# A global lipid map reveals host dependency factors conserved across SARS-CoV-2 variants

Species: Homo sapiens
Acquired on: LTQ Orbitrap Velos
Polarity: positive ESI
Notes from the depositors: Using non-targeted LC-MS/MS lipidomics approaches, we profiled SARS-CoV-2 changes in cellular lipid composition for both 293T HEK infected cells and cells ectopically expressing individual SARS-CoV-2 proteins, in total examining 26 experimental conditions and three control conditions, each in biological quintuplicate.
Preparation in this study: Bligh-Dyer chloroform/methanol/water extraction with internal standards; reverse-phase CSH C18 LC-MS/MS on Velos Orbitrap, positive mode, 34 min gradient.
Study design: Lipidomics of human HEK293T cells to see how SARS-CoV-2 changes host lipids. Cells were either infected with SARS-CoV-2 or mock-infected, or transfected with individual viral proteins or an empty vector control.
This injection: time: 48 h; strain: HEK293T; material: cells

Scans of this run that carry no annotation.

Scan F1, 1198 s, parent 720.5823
BEGIN PEAKS
184.0740 Th, 100.0
185.0775 Th, 24.7
186.0783 Th, 10.4
END PEAKS

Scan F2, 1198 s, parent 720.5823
BEGIN PEAKS
184.0258 Th, 100.0
185.0172 Th, 25.9
186.0276 Th, 11.3
END PEAKS

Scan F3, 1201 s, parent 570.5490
BEGIN PEAKS
121.0491 Th, 5.0
123.1075 Th, 8.0
135.1034 Th, 8.6
149.1333 Th, 5.5
225.2149 Th, 48.0
254.3130 Th, 22.0
272.2912 Th, 100.0
328.3842 Th, 14.9
496.6037 Th, 9.7
514.6040 Th, 4.4
END PEAKS

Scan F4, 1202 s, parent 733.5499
BEGIN PEAKS
120.9664 Th, 54.7
145.9982 Th, 5.2
164.0088 Th, 100.0
184.0739 Th, 20.0
448.2830 Th, 7.6
570.5490 Th, 83.6
592.5309 Th, 76.5
690.5081 Th, 17.8
END PEAKS

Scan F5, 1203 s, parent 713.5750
BEGIN PEAKS
570.6876 Th, 10.4
571.6979 Th, 15.3
572.6564 Th, 100.0
END PEAKS

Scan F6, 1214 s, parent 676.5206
BEGIN PEAKS
135.1178 Th, 4.6
266.2850 Th, 8.1
267.2893 Th, 10.1
311.2589 Th, 62.0
312.2624 Th, 100.0
313.2653 Th, 61.1
364.2622 Th, 8.6
365.2650 Th, 11.0
366.2690 Th, 6.5
535.5082 Th, 12.3
END PEAKS

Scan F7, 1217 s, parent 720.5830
BEGIN PEAKS
184.0737 Th, 100.0
185.0773 Th, 25.3
186.0780 Th, 10.9
END PEAKS

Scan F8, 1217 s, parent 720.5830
BEGIN PEAKS
184.0912 Th, 100.0
185.0831 Th, 27.6
186.1638 Th, 12.8
END PEAKS

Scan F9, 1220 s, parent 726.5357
BEGIN PEAKS
361.2404 Th, 16.9
362.2836 Th, 36.7
363.2560 Th, 25.1
364.2612 Th, 71.7
365.2537 Th, 100.0
366.2426 Th, 52.3
708.5338 Th, 35.6
END PEAKS

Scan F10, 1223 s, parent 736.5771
BEGIN PEAKS
184.0738 Th, 100.0
185.0773 Th, 25.1
186.0781 Th, 10.3
END PEAKS

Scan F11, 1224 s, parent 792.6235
BEGIN PEAKS
184.0928 Th, 20.8
607.6462 Th, 16.2
651.6293 Th, 100.0
733.5572 Th, 9.7
734.6445 Th, 33.8
749.7192 Th, 5.3
774.8173 Th, 10.6
END PEAKS

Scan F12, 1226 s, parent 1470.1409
BEGIN PEAKS
734.6760 Th, 65.9
735.6929 Th, 100.0
736.6871 Th, 53.0
748.6613 Th, 10.1
749.7172 Th, 13.8
750.6747 Th, 8.3
918.6903 Th, 6.7
1411.1757 Th, 5.8
END PEAKS

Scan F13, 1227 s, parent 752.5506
BEGIN PEAKS
364.3349 Th, 76.3
365.3206 Th, 100.0
366.3376 Th, 49.9
387.3677 Th, 30.6
388.3708 Th, 56.7
389.3787 Th, 38.6
390.4219 Th, 21.2
391.3483 Th, 34.2
392.3481 Th, 19.6
734.5911 Th, 65.1
END PEAKS

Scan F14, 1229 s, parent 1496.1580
BEGIN PEAKS
734.5544 Th, 61.4
735.5626 Th, 90.3
736.5895 Th, 44.1
749.5915 Th, 14.5
760.5737 Th, 64.6
761.5964 Th, 100.0
762.5962 Th, 50.7
774.5769 Th, 9.4
775.6211 Th, 15.1
944.7063 Th, 8.0
END PEAKS

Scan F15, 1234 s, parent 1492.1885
BEGIN PEAKS
731.6561 Th, 51.2
732.7034 Th, 48.1
760.6473 Th, 83.2
761.6677 Th, 71.6
774.7573 Th, 11.0
775.7661 Th, 9.1
942.4265 Th, 6.7
943.7239 Th, 100.0
944.7421 Th, 96.2
END PEAKS

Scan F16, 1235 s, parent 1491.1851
BEGIN PEAKS
730.6726 Th, 7.6
731.6431 Th, 58.6
745.4672 Th, 4.2
760.6122 Th, 95.6
774.7490 Th, 10.9
943.0453 Th, 26.2
943.7477 Th, 100.0
END PEAKS

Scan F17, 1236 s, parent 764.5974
BEGIN PEAKS
184.0739 Th, 100.0
185.0776 Th, 47.2
186.0783 Th, 47.9
187.0818 Th, 11.6
END PEAKS

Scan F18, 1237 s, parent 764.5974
BEGIN PEAKS
184.0175 Th, 100.0
185.0163 Th, 50.7
186.0458 Th, 49.4
187.0273 Th, 12.4
END PEAKS

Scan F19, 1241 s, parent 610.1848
BEGIN PEAKS
149.0455 Th, 20.0
167.0561 Th, 12.3
221.0852 Th, 26.2
239.0959 Th, 28.1
281.0522 Th, 12.2
285.0108 Th, 45.3
299.0629 Th, 34.4
355.0713 Th, 100.0
400.9859 Th, 11.9
418.9966 Th, 12.4
END PEAKS

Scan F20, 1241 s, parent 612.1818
BEGIN PEAKS
149.0453 Th, 18.7
221.0849 Th, 24.5
239.0955 Th, 27.9
285.0103 Th, 24.9
287.0077 Th, 19.3
299.0623 Th, 24.0
301.0599 Th, 18.5
355.0707 Th, 68.5
356.0714 Th, 48.9
357.0687 Th, 100.0
END PEAKS

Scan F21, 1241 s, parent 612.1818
BEGIN PEAKS
221.1168 Th, 5.5
281.0994 Th, 5.8
355.1451 Th, 69.6
356.1620 Th, 53.2
357.1242 Th, 100.0
373.1829 Th, 5.7
579.2004 Th, 8.0
END PEAKS

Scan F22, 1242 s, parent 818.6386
BEGIN PEAKS
184.0374 Th, 14.4
633.8043 Th, 9.2
677.6160 Th, 19.7
760.6198 Th, 100.0
END PEAKS

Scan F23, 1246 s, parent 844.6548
BEGIN PEAKS
184.0268 Th, 17.6
578.5129 Th, 5.1
659.8138 Th, 19.5
786.6373 Th, 100.0
END PEAKS

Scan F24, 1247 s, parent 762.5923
BEGIN PEAKS
184.0728 Th, 100.0
185.0476 Th, 21.8
186.0378 Th, 8.8
378.3123 Th, 11.3
385.2952 Th, 4.7
END PEAKS

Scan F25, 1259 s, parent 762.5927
BEGIN PEAKS
184.0740 Th, 100.0
185.0776 Th, 21.8
186.0784 Th, 7.8
END PEAKS

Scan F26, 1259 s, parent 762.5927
BEGIN PEAKS
184.0545 Th, 100.0
185.0584 Th, 21.8
186.0469 Th, 6.3
506.3340 Th, 6.1
719.5950 Th, 4.1
END PEAKS

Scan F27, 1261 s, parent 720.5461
BEGIN PEAKS
184.0740 Th, 100.0
185.0771 Th, 10.1
186.0790 Th, 4.4
397.1303 Th, 4.0
578.5279 Th, 7.7
579.5284 Th, 46.6
END PEAKS

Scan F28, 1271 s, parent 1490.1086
BEGIN PEAKS
603.9557 Th, 32.2
604.8627 Th, 22.7
745.6089 Th, 100.0
END PEAKS

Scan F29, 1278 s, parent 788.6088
BEGIN PEAKS
184.0741 Th, 100.0
185.0777 Th, 19.8
186.0785 Th, 6.0
END PEAKS

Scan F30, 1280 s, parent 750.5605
BEGIN PEAKS
184.0739 Th, 100.0
185.0775 Th, 24.6
186.0785 Th, 8.6
END PEAKS

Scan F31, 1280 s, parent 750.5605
BEGIN PEAKS
184.0766 Th, 100.0
185.0938 Th, 15.0
186.1623 Th, 6.3
359.2455 Th, 5.1
392.4328 Th, 14.5
625.5947 Th, 9.6
626.6239 Th, 14.4
663.6141 Th, 12.2
706.4736 Th, 18.3
707.6409 Th, 14.9
END PEAKS

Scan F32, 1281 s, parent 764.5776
BEGIN PEAKS
378.3540 Th, 100.0
387.3590 Th, 52.1
404.3827 Th, 15.4
746.6972 Th, 16.1
END PEAKS

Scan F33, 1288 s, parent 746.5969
BEGIN PEAKS
184.0314 Th, 100.0
185.0144 Th, 21.8
186.0423 Th, 6.7
605.5983 Th, 23.5
END PEAKS

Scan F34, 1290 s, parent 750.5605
BEGIN PEAKS
184.0739 Th, 100.0
185.0775 Th, 22.0
186.0785 Th, 11.7
END PEAKS

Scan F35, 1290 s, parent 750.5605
BEGIN PEAKS
184.0305 Th, 100.0
364.4016 Th, 44.1
387.2729 Th, 18.1
392.3138 Th, 40.4
626.6058 Th, 39.4
652.6293 Th, 20.1
663.4885 Th, 18.0
691.5464 Th, 23.6
707.5246 Th, 32.7
721.2281 Th, 33.7
END PEAKS

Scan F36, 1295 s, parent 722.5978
BEGIN PEAKS
184.0740 Th, 100.0
185.0776 Th, 25.4
186.0783 Th, 10.5
END PEAKS

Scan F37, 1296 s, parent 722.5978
BEGIN PEAKS
184.0636 Th, 100.0
185.0704 Th, 32.4
186.0827 Th, 11.5
END PEAKS

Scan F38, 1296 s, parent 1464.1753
BEGIN PEAKS
720.5573 Th, 100.0
734.6689 Th, 10.7
744.5466 Th, 68.6
758.5584 Th, 11.1
903.7399 Th, 4.3
927.5753 Th, 7.9
1405.0380 Th, 5.2
END PEAKS

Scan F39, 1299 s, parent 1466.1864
BEGIN PEAKS
720.6387 Th, 100.0
721.6472 Th, 22.1
722.6722 Th, 10.8
734.6453 Th, 14.2
744.6727 Th, 11.3
745.8221 Th, 22.3
746.6902 Th, 91.9
760.6912 Th, 14.2
903.7979 Th, 5.7
929.7241 Th, 7.9
END PEAKS

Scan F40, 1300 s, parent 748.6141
BEGIN PEAKS
184.0831 Th, 100.0
185.0951 Th, 24.4
186.0952 Th, 8.7
607.5670 Th, 5.6
705.5469 Th, 44.8
END PEAKS

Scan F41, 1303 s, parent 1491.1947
BEGIN PEAKS
745.9365 Th, 10.9
746.6146 Th, 100.0
747.5538 Th, 4.4
760.6319 Th, 14.2
929.5559 Th, 9.2
END PEAKS

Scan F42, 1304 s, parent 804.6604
BEGIN PEAKS
146.9826 Th, 19.1
164.0093 Th, 28.4
184.0738 Th, 100.0
185.0775 Th, 20.7
186.0782 Th, 18.9
385.2742 Th, 13.4
386.2786 Th, 19.1
641.5563 Th, 16.1
663.5348 Th, 69.4
745.5178 Th, 12.9
END PEAKS

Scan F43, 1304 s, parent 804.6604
BEGIN PEAKS
418.4796 Th, 26.9
419.3353 Th, 37.2
420.3522 Th, 22.9
605.6536 Th, 22.2
619.6041 Th, 21.8
663.5649 Th, 100.0
745.4830 Th, 62.5
746.5855 Th, 17.5
761.4909 Th, 96.5
786.6072 Th, 22.1
END PEAKS

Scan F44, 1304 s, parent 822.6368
BEGIN PEAKS
184.0005 Th, 100.0
185.0073 Th, 10.9
553.3178 Th, 5.9
639.5454 Th, 13.6
681.5469 Th, 10.6
763.4861 Th, 69.3
END PEAKS

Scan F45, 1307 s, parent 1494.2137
BEGIN PEAKS
745.7837 Th, 4.1
746.6943 Th, 56.0
747.6827 Th, 100.0
748.6636 Th, 46.2
760.6459 Th, 9.5
761.6815 Th, 14.6
762.6891 Th, 7.5
930.7646 Th, 7.0
1435.2057 Th, 6.4
END PEAKS

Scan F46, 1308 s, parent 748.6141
BEGIN PEAKS
184.0740 Th, 100.0
185.0776 Th, 25.1
186.0784 Th, 10.0
END PEAKS

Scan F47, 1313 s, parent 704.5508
BEGIN PEAKS
184.0744 Th, 13.3
266.2854 Th, 8.8
267.2881 Th, 13.4
313.2736 Th, 11.3
314.2784 Th, 15.2
339.2903 Th, 59.2
340.2937 Th, 100.0
341.2964 Th, 64.4
364.2618 Th, 11.3
365.2653 Th, 11.8
END PEAKS

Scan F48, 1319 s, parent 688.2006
BEGIN PEAKS
91.0576 Th, 23.1
149.0454 Th, 25.7
343.0170 Th, 25.0
357.0686 Th, 47.2
359.0295 Th, 30.7
360.0304 Th, 31.1
361.0275 Th, 100.0
362.0278 Th, 38.9
363.0251 Th, 45.1
431.0885 Th, 23.3
END PEAKS

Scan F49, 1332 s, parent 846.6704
BEGIN PEAKS
184.0403 Th, 65.5
578.4349 Th, 6.9
661.6684 Th, 56.8
788.5796 Th, 100.0
END PEAKS

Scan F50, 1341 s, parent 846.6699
BEGIN PEAKS
661.6460 Th, 100.0
705.6287 Th, 68.0
788.6260 Th, 43.4
END PEAKS

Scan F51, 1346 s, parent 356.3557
BEGIN PEAKS
88.0852 Th, 26.3
128.0939 Th, 14.3
137.1126 Th, 34.9
249.2443 Th, 60.0
267.1058 Th, 22.2
268.1787 Th, 96.2
268.9136 Th, 23.8
282.3320 Th, 22.2
285.1985 Th, 100.0
340.1833 Th, 13.3
END PEAKS

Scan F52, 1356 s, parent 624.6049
BEGIN PEAKS
297.2749 Th, 36.3
324.3377 Th, 8.1
339.3956 Th, 7.6
342.1866 Th, 9.2
356.3837 Th, 22.7
357.3274 Th, 11.1
548.6037 Th, 55.5
566.5169 Th, 100.0
568.5548 Th, 11.2
606.6890 Th, 22.4
END PEAKS

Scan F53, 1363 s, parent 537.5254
BEGIN PEAKS
99.0985 Th, 7.4
123.1219 Th, 7.4
127.1042 Th, 8.0
141.0993 Th, 9.5
169.2018 Th, 15.0
225.2043 Th, 26.1
239.2829 Th, 12.6
281.3144 Th, 100.0
297.2309 Th, 24.4
519.9128 Th, 13.2
END PEAKS

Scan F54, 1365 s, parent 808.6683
BEGIN PEAKS
146.9823 Th, 100.0
184.0741 Th, 26.7
262.2533 Th, 12.3
418.3394 Th, 16.5
419.3460 Th, 12.8
603.5680 Th, 26.2
624.5694 Th, 21.0
625.5849 Th, 62.9
748.5610 Th, 8.1
749.5516 Th, 82.8
END PEAKS

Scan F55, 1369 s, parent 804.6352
BEGIN PEAKS
184.0740 Th, 76.7
185.0777 Th, 13.2
186.0784 Th, 3.3
804.6372 Th, 100.0
END PEAKS

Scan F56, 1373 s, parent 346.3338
BEGIN PEAKS
93.0983 Th, 11.2
95.0879 Th, 20.6
98.0874 Th, 11.4
111.1432 Th, 11.8
121.1074 Th, 37.4
135.0582 Th, 40.6
136.1338 Th, 11.2
149.1582 Th, 19.8
158.1788 Th, 15.1
254.3103 Th, 100.0
END PEAKS

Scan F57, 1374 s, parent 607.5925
BEGIN PEAKS
188.0763 Th, 5.3
201.8604 Th, 4.9
261.1709 Th, 5.0
304.0829 Th, 5.7
390.8333 Th, 5.5
439.2061 Th, 15.4
495.2672 Th, 100.0
529.4897 Th, 5.2
551.3304 Th, 66.7
556.5195 Th, 5.3
END PEAKS

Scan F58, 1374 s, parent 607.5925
BEGIN PEAKS
299.3011 Th, 30.4
300.2903 Th, 36.0
301.3053 Th, 26.2
346.4083 Th, 19.3
347.4100 Th, 29.2
495.3720 Th, 22.1
551.3704 Th, 94.1
572.6671 Th, 100.0
589.7064 Th, 14.7
590.6835 Th, 91.0
END PEAKS

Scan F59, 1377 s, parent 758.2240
BEGIN PEAKS
149.0453 Th, 43.8
167.0559 Th, 25.2
221.0849 Th, 26.4
225.0435 Th, 30.4
239.0956 Th, 28.3
281.0517 Th, 33.9
299.0625 Th, 100.0
355.0707 Th, 39.3
359.0293 Th, 75.3
415.0376 Th, 47.6
END PEAKS

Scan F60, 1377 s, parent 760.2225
BEGIN PEAKS
149.0455 Th, 48.9
184.0742 Th, 53.2
239.0961 Th, 35.4
299.0629 Th, 100.0
300.0634 Th, 40.7
301.0605 Th, 53.2
359.0298 Th, 49.4
361.0279 Th, 43.6
415.0383 Th, 34.3
417.0363 Th, 44.4
END PEAKS
